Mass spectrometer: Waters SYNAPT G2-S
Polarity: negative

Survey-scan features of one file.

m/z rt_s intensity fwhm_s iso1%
483.105 132 9.7e2 24 -
349.108 137 1.7e3 29 -
333.060 137 1.6e3 21 -
287.147 137 1.6e3 37 -
355.044 137 1.5e3 21 -
467.112 137 1.4e3 58 -
421.108 137 1.3e3 37 -
257.100 137 1.2e3 54 -
251.053 141 1.7e3 46 -
391.154 141 1.7e3 29 -
451.118 141 1.5e3 49 -
382.110 141 1.5e3 37 -
443.147 141 1.3e3 41 -
479.111 141 1.2e3 37 -
437.138 141 1.1e3 49 -
427.080 141 1.1e3 41 -
405.076 141 1.1e3 46 -
235.059 141 1.1e3 86 -
279.085 141 9.3e2 49 -
493.127 141 7.4e2 37 -
313.036 146 1.3e3 21 -
391.098 146 1.1e3 46 -
303.051 146 1.1e3 37 -
183.065 149 1.7e3 49 -
197.080 149 1.3e3 37 -
449.101 149 1.3e3 34 -
281.100 153 9.8e2 32 -
424.119 153 7.1e2 17 -
153.091 153 6.2e2 33 -
131.035 158 1.8e3 17 -
285.131 158 1.2e3 29 -
245.138 158 1.1e3 32 -
455.150 158 1.1e3 53 -
429.170 158 1.1e3 69 -
219.064 158 9.5e2 41 -
229.016 161 1.5e3 20 -
343.044 161 1.3e3 46 -
273.041 161 1.2e3 34 -
183.102 161 1.1e3 42 -
463.116 161 9.8e2 29 -
449.138 161 9.7e2 29 -
447.180 166 1.6e3 70 -
308.115 170 1.4e3 29 -
189.055 170 1.0e3 20 -
431.090 170 9.8e2 34 -
483.139 170 6.8e2 78 -
173.081 174 1.4e3 17 -
297.004 174 1.4e3 29 -
465.189 181 1.6e3 34 -
159.102 181 1.3e3 37 -
213.112 181 7.0e2 29 -
445.201 190 1.6e3 22 -
477.129 190 1.5e3 12 -
461.100 190 1.3e3 54 -
295.114 190 9.4e2 17 -
111.009 190 8.9e2 49 -
406.123 190 5.3e2 37 -
172.991 190 5.1e2 77 -
206.080 195 1.6e3 17 -
491.147 195 1.2e3 44 -
443.149 195 1.1e3 37 -
315.050 195 9.4e2 49 -
473.194 195 5.5e2 40 -
419.189 195 4.7e2 20 -
441.098 198 1.6e3 15 -
421.072 198 1.3e3 25 -
249.074 198 9.8e2 20 -
209.045 198 8.4e2 29 -
467.148 198 8.0e2 37 -
346.128 198 7.6e2 29 -
287.019 198 7.6e2 32 -
415.117 198 5.9e2 29 -
531.141 198 4.5e2 53 -
471.141 198 4.4e2 45 -
285.131 203 1.8e3 15 -
431.148 203 1.4e3 24 -
211.060 203 1.3e3 17 -
162.023 203 8.7e2 28 -
332.114 203 8.6e2 49 -
419.094 203 5.1e2 33 -
487.120 203 3.1e2 20 -
521.193 207 1.5e3 20 -
423.123 207 9.6e2 32 34
101.941 207 8.2e2 242 -
255.122 207 6.9e2 42 -
151.075 207 6.3e2 28 -
229.107 207 5.6e2 52 -
185.117 210 1.1e3 20 -
493.126 210 7.3e2 40 -
313.163 210 7.2e2 20 -
261.073 210 5.8e2 74 -
331.088 210 4.6e2 49 -
325.035 210 4.0e2 24 -
316.117 210 3.9e2 35 -
527.130 210 3.6e2 49 -
276.046 215 1.7e3 20 -
519.101 215 6.4e2 32 -
223.096 215 6.0e2 45 -
318.135 215 3.8e2 17 -
455.181 218 1.5e3 21 -
287.050 218 1.3e3 25 -
401.081 218 1.2e3 42 -
217.047 218 9.4e2 40 -
513.160 218 8.8e2 20 -
515.151 218 8.4e2 32 -
309.041 223 1.0e3 49 -
333.150 223 5.3e2 25 -
353.118 223 3.0e2 40 -
171.102 227 1.2e3 15 -
235.097 227 1.0e3 28 -
327.050 227 5.5e2 25 -
280.116 227 4.8e2 28 -
469.165 231 1.1e3 20 -
291.086 231 8.2e2 37 -
157.014 231 4.5e2 25 -
408.132 231 3.1e2 25 -
549.109 235 1.7e3 12 -
495.104 235 1.5e3 20 -
159.102 235 1.4e3 12 -
419.091 235 1.2e3 25 -
297.094 235 1.2e3 20 -
239.127 235 1.1e3 24 -
229.143 235 6.9e2 62 -
350.087 235 6.0e2 49 -
339.013 235 5.9e2 24 -
446.201 235 4.1e2 32 -
293.099 235 3.3e2 53 -
254.925 235 3.0e2 53 -
149.060 238 1.8e3 25 -
399.160 238 1.7e3 20 -
468.146 238 1.5e3 12 -
183.102 238 1.4e3 32 -
363.009 238 1.0e3 20 -
483.178 238 7.7e2 32 -
196.097 238 5.0e2 28 -
547.093 238 4.6e2 37 -
467.146 238 4.3e2 57 -
515.107 243 1.5e3 17 -
311.145 243 5.8e2 33 -
314.095 243 5.1e2 45 -
387.069 247 1.7e3 12 -
251.089 247 4.8e2 45 -
167.917 247 4.1e2 125 -
348.144 247 3.5e2 25 -
528.108 252 1.6e3 13 -
287.147 252 1.3e3 49 -
322.128 252 7.8e2 20 -
299.020 252 6.9e2 17 -
233.043 252 4.1e2 40 -
347.158 252 4.1e2 25 -
118.926 252 2.1e2 28 -
271.026 255 1.5e3 17 -
343.134 255 1.2e3 20 -
550.091 255 8.6e2 17 -
186.928 255 4.8e2 69 -
407.184 255 4.7e2 28 -
452.915 255 4.6e2 32 -
304.910 255 2.9e2 32 -
169.086 260 1.5e3 28 -
443.147 260 1.1e3 20 -
539.240 260 1.1e3 25 -
287.019 260 9.1e2 17 -
213.112 260 6.8e2 28 -
607.226 260 4.8e2 24 -
511.134 260 4.8e2 17 -
259.028 260 3.4e2 37 -
433.199 263 1.6e3 17 -
353.084 263 9.2e2 44 -
233.079 263 8.8e2 28 -
235.058 263 8.6e2 25 -
431.057 263 3.7e2 15 -
437.140 263 3.6e2 85 -
313.162 263 3.4e2 40 -
499.172 263 2.2e2 20 -
431.185 267 1.7e3 89 35
395.127 267 1.5e3 24 -
407.128 267 1.2e3 40 -
411.196 267 1.0e3 32 -
475.115 267 9.5e2 52 -
179.070 267 8.1e2 32 -
311.019 267 3.8e2 57 -
473.194 267 3.1e2 65 -
439.116 267 2.2e2 28 -
387.177 272 1.5e3 17 -
325.034 272 1.3e3 28 -
441.168 272 3.6e2 48 -
277.104 272 2.7e2 37 -
429.131 275 1.3e3 33 -
541.090 275 1.2e3 25 -
523.207 275 5.6e2 24 -
429.206 275 5.1e2 57 -
489.130 275 4.8e2 40 -
412.123 275 3.1e2 57 -
227.127 280 1.6e3 28 -
713.285 280 1.5e3 13 -
277.162 280 1.0e3 25 -
273.075 280 1.0e3 20 -
335.107 280 9.1e2 21 -
393.113 280 8.4e2 28 -
447.119 284 1.8e3 25 -
378.913 284 6.6e2 100 -
269.173 284 4.7e2 28 -
386.170 284 4.5e2 33 -
254.924 284 4.0e2 28 -
200.100 284 3.8e2 24 -
176.027 284 3.7e2 25 -
459.084 284 3.2e2 24 -
435.122 284 2.6e2 24 -
130.966 288 1.7e3 184 -
273.168 288 1.2e3 28 -
339.862 288 4.6e2 105 -
457.162 288 4.2e2 53 -
137.060 292 9.8e2 15 -
313.034 292 7.6e2 33 -
297.127 292 3.2e2 20 -
158.978 292 2.2e2 61 -
279.853 292 2.1e2 57 -
393.234 295 1.2e3 32 -
433.107 295 1.0e3 32 -
384.929 295 5.1e2 80 -
475.106 295 4.5e2 32 -
293.100 295 4.2e2 25 -
157.011 295 3.9e2 65 -
291.082 295 2.7e2 45 -
445.161 295 2.4e2 20 -
356.823 295 2.4e2 40 -
195.912 300 1.1e3 77 -
164.926 300 3.5e2 43 -
528.104 300 3.3e2 20 -
259.180 300 2.5e2 20 -
451.152 304 1.1e3 25 -
195.911 304 9.7e2 68 -
151.923 304 7.9e2 89 -
397.854 304 5.6e2 68 -
150.915 304 4.4e2 57 -
407.844 304 4.0e2 60 -
175.958 304 3.2e2 56 -
371.898 304 2.9e2 56 -
347.203 308 8.2e2 28 -
386.185 308 5.4e2 45 -
452.917 308 5.2e2 68 -
163.940 308 3.8e2 88 -
253.104 308 3.1e2 28 -
129.975 308 2.3e2 25 -
411.122 312 1.7e3 40 -
333.090 312 9.6e2 20 -
146.960 312 8.6e2 90 -
501.186 312 7.8e2 28 -
447.180 312 6.0e2 25 -
297.145 312 4.4e2 41 -
446.897 312 2.9e2 28 -
443.858 312 2.9e2 45 -
291.880 312 2.4e2 40 -
387.197 317 1.6e3 12 -
341.154 317 1.4e3 25 -
421.106 317 1.1e3 20 -
347.168 317 1.0e3 23 -
375.873 317 4.1e2 52 -
289.163 317 3.5e2 53 -
399.195 317 1.9e2 40 -
533.158 317 1.8e2 28 -
403.155 320 1.1e3 12 -
304.911 320 5.6e2 61 -
375.869 320 3.8e2 45 -
111.008 320 3.2e2 48 -
322.904 320 1.6e2 41 -
289.882 324 9.5e2 134 -
341.030 324 7.3e2 16 -
317.876 324 5.0e2 68 -
211.906 324 3.9e2 20 -
143.935 324 2.9e2 64 -
242.941 328 1.3e3 77 -
525.226 328 1.2e3 32 -
339.014 328 9.2e2 17 -
320.151 328 7.5e2 32 -
291.118 328 2.6e2 20 -
207.065 332 1.5e3 17 -
316.944 332 1.4e3 77 -
289.064 332 1.2e3 57 -
207.930 332 6.2e2 192 -
149.907 332 3.7e2 85 -
271.872 332 3.6e2 68 -
520.900 332 2.9e2 65 -
465.841 332 2.5e2 41 -
219.064 337 1.3e3 32 -
397.109 337 9.0e2 21 -
391.101 337 7.6e2 28 -
310.927 337 6.7e2 73 -
499.171 337 4.4e2 33 -
254.916 337 3.6e2 64 -
238.929 337 2.6e2 65 -
495.215 340 1.7e3 17 -
407.091 340 1.2e3 32 -
375.161 340 1.1e3 40 -
207.101 340 4.2e2 25 -
268.866 340 2.4e2 48 -
381.114 345 1.7e3 28 -
253.142 345 1.1e3 15 -
225.111 345 7.6e2 20 -
243.878 345 7.2e2 166 -
493.158 345 7.1e2 49 -
353.029 345 3.6e2 35 -
181.085 348 1.6e3 35 -
388.167 348 1.4e3 12 -
423.122 348 1.2e3 37 -
437.138 348 1.1e3 54 -
263.090 348 8.7e2 28 -
449.101 348 7.3e2 24 -
159.045 348 5.7e2 29 -
194.904 348 4.6e2 159 -
146.937 348 4.2e2 64 -
321.129 348 3.2e2 48 -
420.835 348 2.0e2 52 -
297.041 352 1.5e3 24 -
391.156 352 1.2e3 25 -
273.132 352 1.1e3 29 -
477.132 352 6.9e2 29 -
503.148 352 5.7e2 29 -
523.211 352 5.4e2 20 -
444.187 357 1.4e3 20 -
433.079 357 1.2e3 20 -
364.166 357 6.4e2 25 -
499.173 357 5.6e2 49 -
491.109 357 5.4e2 29 -
311.146 357 3.7e2 29 -
245.137 360 1.6e3 25 -
339.104 360 9.8e2 29 -
413.136 360 8.7e2 37 -
449.231 360 5.2e2 29 -
493.199 365 1.8e3 12 -
413.140 365 1.4e3 42 -
348.144 365 1.1e3 25 -
285.131 365 8.6e2 20 -
527.205 365 8.0e2 29 -
476.152 369 1.7e3 37 -
336.144 369 1.1e3 42 -
447.122 369 8.5e2 42 -
447.179 369 8.4e2 37 -
522.194 369 5.9e2 29 -
475.114 369 4.4e2 36 -
245.078 374 1.6e3 41 -
473.195 374 1.4e3 37 -
287.146 374 1.2e3 37 -
399.159 374 9.9e2 32 -
435.122 377 1.3e3 44 -
433.143 377 1.3e3 25 -
457.162 377 1.3e3 46 -
351.213 377 1.1e3 29 -
481.123 377 9.2e2 36 -
489.135 377 7.8e2 46 -
491.148 377 5.9e2 49 -
375.196 377 4.7e2 25 -
475.210 381 1.7e3 42 -
465.132 381 1.2e3 21 -
538.222 381 1.2e3 21 -
465.169 381 1.2e3 49 -
391.097 381 8.1e2 24 -
271.118 386 1.6e3 21 -
531.274 386 1.5e3 41 -
209.117 386 1.2e3 24 -
501.225 386 1.2e3 54 -
505.221 386 1.1e3 29 -
257.137 386 9.0e2 29 -
348.185 386 6.0e2 21 -
501.126 389 9.2e2 33 -
295.151 389 9.0e2 66 -
459.180 389 5.3e2 54 -
259.152 394 1.8e3 25 -
417.171 394 1.8e3 21 -
162.023 394 1.6e3 49 -
467.221 394 1.4e3 37 -
283.151 394 1.4e3 42 -
247.094 394 1.3e3 37 -
255.158 394 1.3e3 41 -
475.247 394 7.4e2 58 -
513.223 394 6.5e2 66 -
397.143 398 1.6e3 20 -
103.003 398 1.4e3 21 -
530.289 398 1.3e3 25 -
379.207 398 1.1e3 24 -
548.212 398 1.1e3 34 -
401.176 398 1.0e3 53 -
157.013 398 9.4e2 66 -
299.183 398 8.0e2 58 -
237.110 403 1.3e3 29 -
567.265 403 1.2e3 24 -
297.167 403 1.2e3 33 -
315.178 403 1.1e3 49 -
465.205 403 9.2e2 63 -
435.159 403 8.9e2 25 -
181.123 403 8.5e2 24 -
531.266 403 8.2e2 34 -
553.252 403 6.1e2 37 -
341.194 403 5.8e2 73 -
577.254 406 1.7e3 37 -
281.619 406 1.5e3 58 -
477.205 406 1.2e3 70 -
557.286 406 1.2e3 25 -
461.177 406 9.5e2 41 -
488.187 406 8.9e2 29 -
